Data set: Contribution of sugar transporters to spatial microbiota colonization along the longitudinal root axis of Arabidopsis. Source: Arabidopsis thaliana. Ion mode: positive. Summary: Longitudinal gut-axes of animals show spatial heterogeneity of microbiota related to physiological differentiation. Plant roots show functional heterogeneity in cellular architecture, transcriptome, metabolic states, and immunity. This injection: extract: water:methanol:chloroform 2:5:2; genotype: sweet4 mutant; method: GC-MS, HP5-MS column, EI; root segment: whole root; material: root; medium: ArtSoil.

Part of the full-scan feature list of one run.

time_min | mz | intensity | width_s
14.75 | 262.1 | 3.8e4 | 2
14.75 | 274.1 | 3.6e4 | 2
14.75 | 216.1 | 3.2e4 | 2
14.75 | 190.0 | 3.0e4 | 2
14.75 | 233.1 | 3.0e4 | 2
14.75 | 163.0 | 2.8e4 | 2
14.75 | 365.2 | 2.3e4 | 2
14.75 | 100.0 | 2.3e4 | 2
14.75 | 306.1 | 2.2e4 | 2
14.75 | 143.0 | 2.2e4 | 2
14.75 | 234.1 | 2.2e4 | 2
14.75 | 232.1 | 1.9e4 | 2
14.75 | 300.1 | 1.9e4 | 2
14.75 | 244.1 | 1.8e4 | 2
14.75 | 177.0 | 1.8e4 | 2
14.75 | 278.1 | 1.7e4 | 2
14.75 | 203.1 | 1.6e4 | 2
14.75 | 246.1 | 1.6e4 | 2
14.75 | 374.2 | 1.6e4 | 2
14.75 | 269.1 | 1.5e4 | 2
14.75 | 173.1 | 1.5e4 | 2
14.75 | 376.2 | 1.5e4 | 2
14.75 | 172.1 | 1.4e4 | 2
14.75 | 102.0 | 1.3e4 | 2
14.75 | 343.2 | 1.3e4 | 2
14.75 | 186.1 | 1.3e4 | 2
14.75 | 275.1 | 1.3e4 | 2
14.75 | 83.0 | 1.2e4 | 2
14.75 | 145.0 | 1.2e4 | 2
14.75 | 202.1 | 1.2e4 | 2
14.80 | 174.1 | 3.3e4 | 2
14.80 | 156.1 | 2.1e4 | 2
14.80 | 317.2 | 2.0e4 | 2
14.91 | 319.2 | 2.4e5 | 2
14.91 | 73.1 | 2.1e5 | 2
14.91 | 205.1 | 1.9e5 | 2
14.91 | 160.1 | 8.3e4 | 2
14.91 | 217.1 | 7.6e4 | 2
14.91 | 103.0 | 6.2e4 | 2
14.91 | 129.0 | 3.5e4 | 2
14.91 | 157.0 | 3.4e4 | 2
14.91 | 133.0 | 3.0e4 | 2
14.91 | 117.0 | 2.7e4 | 2
14.91 | 229.1 | 2.4e4 | 2
14.91 | 204.1 | 2.2e4 | 2
14.91 | 189.0 | 2.0e4 | 2
14.91 | 89.0 | 1.4e4 | 2
14.95 | 218.1 | 5.1e4 | 2
15.06 | 374.1 | 4.9e4 | 2
15.09 | 332.1 | 2.1e4 | 2
15.17 | 217.1 | 1.2e4 | 3
15.33 | 204.1 | 8.9e4 | 2
15.33 | 191.1 | 4.5e4 | 2
15.33 | 217.1 | 3.1e4 | 2
15.53 | 117.0 | 1.3e4 | 4
15.55 | 292.1 | 5.6e4 | 2
15.55 | 217.1 | 4.5e4 | 2
15.55 | 319.2 | 3.8e4 | 2
15.55 | 205.1 | 3.6e4 | 2
15.55 | 305.1 | 2.6e4 | 2
15.55 | 333.1 | 2.1e4 | 2
15.55 | 103.0 | 1.9e4 | 2
15.63 | 313.3 | 5.6e5 | 2
15.63 | 117.0 | 4.8e5 | 2
15.63 | 73.1 | 3.1e5 | 2
15.63 | 132.0 | 2.6e5 | 2
15.63 | 75.0 | 2.2e5 | 2
15.63 | 129.0 | 1.9e5 | 2
15.63 | 145.0 | 1.6e5 | 2
15.63 | 131.0 | 8.1e4 | 2
15.63 | 201.1 | 5.2e4 | 2
15.63 | 133.0 | 5.1e4 | 2
15.63 | 328.3 | 5.1e4 | 2
15.63 | 69.1 | 4.2e4 | 2
15.63 | 285.2 | 3.1e4 | 2
15.63 | 269.2 | 3.0e4 | 2
15.63 | 116.0 | 2.5e4 | 2
15.63 | 83.1 | 2.4e4 | 2
15.63 | 97.1 | 2.2e4 | 2
15.63 | 95.1 | 2.1e4 | 2
15.63 | 187.1 | 2.1e4 | 2
15.63 | 185.1 | 2.0e4 | 2
15.63 | 159.1 | 1.9e4 | 2
15.63 | 243.1 | 1.9e4 | 2
15.63 | 81.1 | 1.9e4 | 2
15.63 | 98.1 | 1.8e4 | 2
15.63 | 134.0 | 1.7e4 | 2
15.63 | 143.0 | 1.6e4 | 2
15.63 | 67.0 | 1.5e4 | 2
15.63 | 72.1 | 1.4e4 | 2
15.63 | 61.0 | 1.2e4 | 2
15.63 | 105.0 | 1.2e4 | 2
15.63 | 229.1 | 1.2e4 | 2
15.63 | 171.1 | 1.2e4 | 2
15.63 | 257.2 | 1.2e4 | 2
15.64 | 361.2 | 1.3e4 | 2
15.94 | 259.1 | 3.0e4 | 3
15.94 | 189.1 | 1.8e4 | 3
16.00 | 258.1 | 1.6e5 | 2
16.00 | 159.1 | 6.2e4 | 2
16.00 | 243.1 | 4.8e4 | 2
16.05 | 218.1 | 4.4e4 | 6
16.05 | 308.1 | 1.4e4 | 2
16.08 | 322.1 | 2.1e4 | 5
16.09 | 205.1 | 4.3e4 | 5
16.09 | 103.0 | 3.9e4 | 6
16.09 | 117.0 | 1.6e4 | 5
16.09 | 307.1 | 1.5e4 | 5
16.09 | 319.2 | 2.8e4 | 4
16.10 | 133.0 | 1.5e4 | 7
16.10 | 189.0 | 1.4e4 | 4
16.10 | 73.1 | 1.6e5 | 8
16.10 | 217.1 | 1.4e5 | 5
16.10 | 129.0 | 2.5e4 | 4
16.10 | 219.1 | 1.7e4 | 6
16.10 | 361.2 | 9.7e4 | 2
16.10 | 204.1 | 6.2e4 | 3
16.10 | 169.0 | 2.3e4 | 2
16.10 | 191.1 | 2.0e4 | 4
16.10 | 271.1 | 1.9e4 | 2
16.10 | 243.1 | 1.9e4 | 2
16.24 | 217.1 | 2.5e5 | 2
16.24 | 305.1 | 2.5e5 | 2
16.24 | 73.1 | 1.7e5 | 2
16.24 | 318.1 | 1.4e5 | 2
16.24 | 191.1 | 1.3e5 | 2
16.24 | 319.2 | 6.0e4 | 2
16.24 | 265.1 | 5.7e4 | 2
16.24 | 204.1 | 5.4e4 | 2
16.24 | 129.0 | 2.9e4 | 2
16.24 | 133.0 | 2.8e4 | 2
16.24 | 320.1 | 2.5e4 | 2
16.24 | 432.2 | 2.4e4 | 2
16.24 | 103.1 | 2.4e4 | 2
16.24 | 291.1 | 1.6e4 | 2
16.24 | 433.2 | 2.3e4 | 2
16.24 | 367.2 | 2.1e4 | 2
16.24 | 221.1 | 2.0e4 | 2
16.27 | 232.1 | 1.6e4 | 2
16.43 | 319.2 | 2.3e4 | 2
16.43 | 205.1 | 1.4e4 | 2
16.86 | 337.2 | 1.5e4 | 1
16.89 | 117.0 | 1.3e4 | 6
16.96 | 333.1 | 2.3e4 | 2
17.05 | 117.0 | 5.5e5 | 2
17.05 | 73.1 | 3.2e5 | 2
17.05 | 132.0 | 3.1e5 | 2
17.05 | 75.0 | 2.3e5 | 2
17.05 | 129.0 | 2.2e5 | 2
17.05 | 145.1 | 2.1e5 | 2
17.05 | 131.0 | 8.6e4 | 2
17.05 | 133.0 | 7.2e4 | 2
17.05 | 69.1 | 4.8e4 | 2
17.05 | 83.1 | 3.2e4 | 2
17.05 | 97.1 | 2.9e4 | 2
17.05 | 116.1 | 2.8e4 | 2
17.05 | 185.1 | 2.8e4 | 2
17.05 | 95.1 | 2.6e4 | 2
17.05 | 257.2 | 2.4e4 | 2
17.05 | 98.1 | 2.4e4 | 2
17.05 | 81.1 | 2.2e4 | 2
17.05 | 134.0 | 2.1e4 | 2
17.05 | 67.1 | 1.8e4 | 2
17.05 | 71.1 | 1.8e4 | 2
17.05 | 171.1 | 1.5e4 | 2
17.05 | 72.1 | 1.4e4 | 2
17.05 | 85.1 | 1.2e4 | 2
17.05 | 341.3 | 6.6e5 | 1
17.05 | 356.3 | 8.8e4 | 2
17.05 | 201.1 | 7.5e4 | 2
17.05 | 313.2 | 4.2e4 | 1
17.05 | 297.2 | 3.6e4 | 1
17.05 | 187.1 | 2.4e4 | 2
17.05 | 159.0 | 2.3e4 | 2
17.05 | 143.0 | 2.0e4 | 2
17.05 | 111.1 | 1.7e4 | 2
17.05 | 84.1 | 1.4e4 | 2
17.05 | 271.2 | 1.3e4 | 2
17.07 | 202.1 | 2.5e4 | 3
17.09 | 299.1 | 4.4e4 | 2
17.09 | 227.0 | 3.7e4 | 2
17.09 | 315.1 | 2.7e4 | 2
17.09 | 211.0 | 2.4e4 | 2
17.09 | 243.1 | 2.3e4 | 3
17.09 | 191.1 | 1.6e4 | 3
17.12 | 156.1 | 3.5e4 | 2
17.12 | 128.1 | 2.6e4 | 2
17.12 | 100.1 | 1.3e4 | 2
17.12 | 414.2 | 1.6e5 | 1
17.12 | 242.1 | 5.2e4 | 2
17.12 | 183.1 | 2.4e4 | 2
17.12 | 325.1 | 2.4e4 | 1
17.19 | 333.1 | 2.4e4 | 2
17.19 | 103.0 | 1.4e4 | 2
17.38 | 218.1 | 2.0e4 | 2
17.91 | 217.1 | 1.2e4 | 3
17.91 | 299.1 | 2.7e4 | 2
17.91 | 387.1 | 2.1e4 | 2
18.24 | 217.1 | 1.2e4 | 3
18.55 | 318.2 | 1.6e4 | 2
18.55 | 315.1 | 1.3e4 | 2
19.01 | 204.1 | 2.8e4 | 2
19.10 | 172.1 | 1.4e4 | 2
19.10 | 361.2 | 2.5e4 | 2
19.10 | 217.1 | 2.1e4 | 2
19.13 | 355.1 | 1.2e4 | 2
19.51 | 186.1 | 2.3e4 | 2
19.96 | 361.2 | 1.8e6 | 2
19.96 | 217.1 | 6.1e5 | 2
19.96 | 73.1 | 5.0e5 | 2
19.96 | 147.1 | 3.4e5 | 2
19.96 | 437.2 | 2.8e5 | 2
19.96 | 271.1 | 2.3e5 | 2
19.96 | 169.1 | 2.0e5 | 2
19.96 | 103.1 | 1.5e5 | 2
19.96 | 129.0 | 1.3e5 | 2
19.96 | 243.1 | 1.3e5 | 2
19.96 | 451.3 | 1.1e5 | 2
19.96 | 319.2 | 1.0e5 | 2
19.96 | 191.1 | 9.7e4 | 2
19.96 | 204.1 | 5.9e4 | 2
19.96 | 205.1 | 5.2e4 | 2
19.96 | 230.1 | 5.0e4 | 2
19.96 | 331.2 | 4.9e4 | 2
19.96 | 189.1 | 4.4e4 | 2
19.96 | 133.0 | 3.9e4 | 2
19.96 | 320.2 | 3.9e4 | 2
19.96 | 221.1 | 3.7e4 | 2
19.96 | 229.1 | 3.6e4 | 2
19.96 | 117.0 | 3.5e4 | 2
19.96 | 157.1 | 3.5e4 | 2
19.96 | 257.1 | 3.4e4 | 2
19.96 | 231.1 | 3.3e4 | 2
19.96 | 143.0 | 2.3e4 | 2
19.96 | 305.1 | 2.2e4 | 2
19.96 | 155.1 | 2.1e4 | 2
19.96 | 259.1 | 2.1e4 | 2
19.96 | 203.1 | 2.1e4 | 2
19.96 | 321.1 | 1.8e4 | 2
19.96 | 291.1 | 1.7e4 | 2
19.96 | 215.1 | 1.7e4 | 2
19.96 | 345.1 | 1.6e4 | 2
19.96 | 206.1 | 1.4e4 | 2
19.96 | 450.3 | 1.3e4 | 2
19.96 | 347.1 | 1.3e4 | 2
19.96 | 247.1 | 1.2e4 | 2
19.96 | 355.1 | 2.1e4 | 2
19.96 | 281.0 | 1.8e4 | 2
19.96 | 429.1 | 1.5e4 | 2
20.01 | 239.2 | 1.3e4 | 2
20.10 | 239.2 | 1.9e4 | 2
20.57 | 185.1 | 4.0e4 | 2
20.58 | 361.2 | 1.4e4 | 2
20.66 | 204.1 | 3.0e4 | 2
20.66 | 361.2 | 2.1e4 | 2
20.66 | 217.1 | 1.9e4 | 3
20.73 | 221.1 | 1.6e4 | 2
20.73 | 355.1 | 1.6e4 | 2
20.93 | 361.2 | 1.2e4 | 2
21.12 | 267.2 | 2.1e4 | 2
21.19 | 267.2 | 2.3e4 | 3
21.19 | 201.1 | 1.3e4 | 3
21.39 | 204.1 | 8.6e4 | 2
21.40 | 239.1 | 4.3e4 | 2
21.40 | 217.1 | 3.8e4 | 2
21.40 | 103.0 | 1.5e4 | 2
21.40 | 129.0 | 1.2e4 | 2
21.46 | 221.1 | 1.8e4 | 2
21.46 | 355.1 | 1.7e4 | 2
21.61 | 204.1 | 8.2e4 | 2
21.61 | 217.1 | 3.4e4 | 3
21.62 | 191.0 | 2.7e4 | 2
21.62 | 129.0 | 1.5e4 | 2
21.94 | 73.1 | 1.1e5 | 2
21.94 | 324.2 | 7.7e4 | 1
21.94 | 217.1 | 6.8e4 | 2
21.94 | 129.0 | 2.5e4 | 2
21.94 | 169.0 | 2.5e4 | 2
21.94 | 103.0 | 2.5e4 | 2
21.94 | 271.1 | 2.3e4 | 1
21.94 | 243.1 | 2.2e4 | 2
21.95 | 361.2 | 7.2e4 | 1
21.95 | 450.2 | 1.6e4 | 1
21.99 | 204.1 | 1.6e5 | 2
21.99 | 191.0 | 3.5e4 | 2
22.15 | 221.1 | 1.7e4 | 2
22.15 | 355.1 | 1.7e4 | 2
22.17 | 361.2 | 1.7e4 | 2
22.75 | 217.1 | 2.0e4 | 3
22.87 | 221.1 | 1.2e4 | 2
23.05 | 297.1 | 1.4e4 | 2
23.32 | 129.1 | 2.6e4 | 2
23.32 | 343.3 | 2.0e4 | 2
23.32 | 382.4 | 1.8e4 | 2
23.51 | 129.1 | 2.2e4 | 2
23.51 | 255.2 | 2.0e4 | 2
23.52 | 83.1 | 3.1e4 | 2
23.52 | 394.4 | 1.5e4 | 2
23.52 | 81.1 | 1.3e4 | 2
23.52 | 484.5 | 1.5e4 | 2
23.67 | 217.1 | 2.7e4 | 3
23.67 | 361.2 | 1.3e4 | 2
23.67 | 321.1 | 1.2e4 | 2
23.67 | 393.2 | 2.3e4 | 2
23.67 | 450.2 | 1.3e4 | 2
23.91 | 177.1 | 1.5e4 | 3
23.91 | 134.1 | 1.3e4 | 3
23.92 | 129.1 | 1.5e5 | 2
23.92 | 73.1 | 6.0e4 | 3
23.92 | 95.1 | 5.1e4 | 2
23.92 | 121.1 | 5.0e4 | 2
23.92 | 145.1 | 4.8e4 | 2
23.92 | 107.1 | 4.3e4 | 2
23.92 | 119.1 | 4.1e4 | 2
23.92 | 81.1 | 3.8e4 | 2
23.92 | 356.3 | 3.6e4 | 2
23.92 | 161.1 | 3.5e4 | 2
23.92 | 105.1 | 3.4e4 | 2
23.92 | 109.1 | 3.3e4 | 2
23.92 | 149.1 | 3.0e4 | 3
23.92 | 69.1 | 2.8e4 | 3
23.92 | 163.1 | 2.7e4 | 2
23.92 | 160.1 | 2.7e4 | 2
23.92 | 93.1 | 2.6e4 | 2
23.92 | 85.1 | 2.5e4 | 2
23.92 | 71.1 | 2.5e4 | 2
23.92 | 120.1 | 2.5e4 | 2
23.92 | 217.1 | 2.4e4 | 3
23.92 | 91.1 | 2.1e4 | 2
23.92 | 97.1 | 2.0e4 | 2
23.92 | 123.1 | 1.8e4 | 2
23.92 | 203.1 | 1.6e4 | 2
23.92 | 83.1 | 1.6e4 | 2
23.92 | 175.1 | 1.6e4 | 2
23.92 | 67.0 | 1.5e4 | 2
23.92 | 155.1 | 1.4e4 | 2
23.92 | 215.2 | 1.4e4 | 2
23.92 | 157.1 | 1.3e4 | 2
23.92 | 199.1 | 1.2e4 | 2
23.92 | 137.1 | 1.2e4 | 2
23.92 | 396.4 | 1.4e5 | 2
23.92 | 357.4 | 1.3e5 | 2
23.92 | 381.4 | 5.9e4 | 2
23.92 | 486.5 | 5.4e4 | 2
23.92 | 255.2 | 3.9e4 | 2
23.92 | 133.1 | 3.9e4 | 3
23.92 | 159.1 | 3.4e4 | 2
23.92 | 135.1 | 3.0e4 | 2
23.92 | 275.3 | 2.8e4 | 2
23.92 | 143.1 | 2.6e4 | 2
23.92 | 213.1 | 2.2e4 | 2
23.92 | 173.1 | 2.1e4 | 2
23.92 | 111.1 | 1.9e4 | 2
23.92 | 471.4 | 1.8e4 | 2
23.92 | 146.1 | 1.7e4 | 2
23.92 | 117.1 | 1.5e4 | 2
23.92 | 189.1 | 1.3e4 | 2
24.67 | 361.2 | 3.2e4 | 3
24.67 | 217.1 | 2.0e4 | 4
24.67 | 204.1 | 1.3e4 | 3
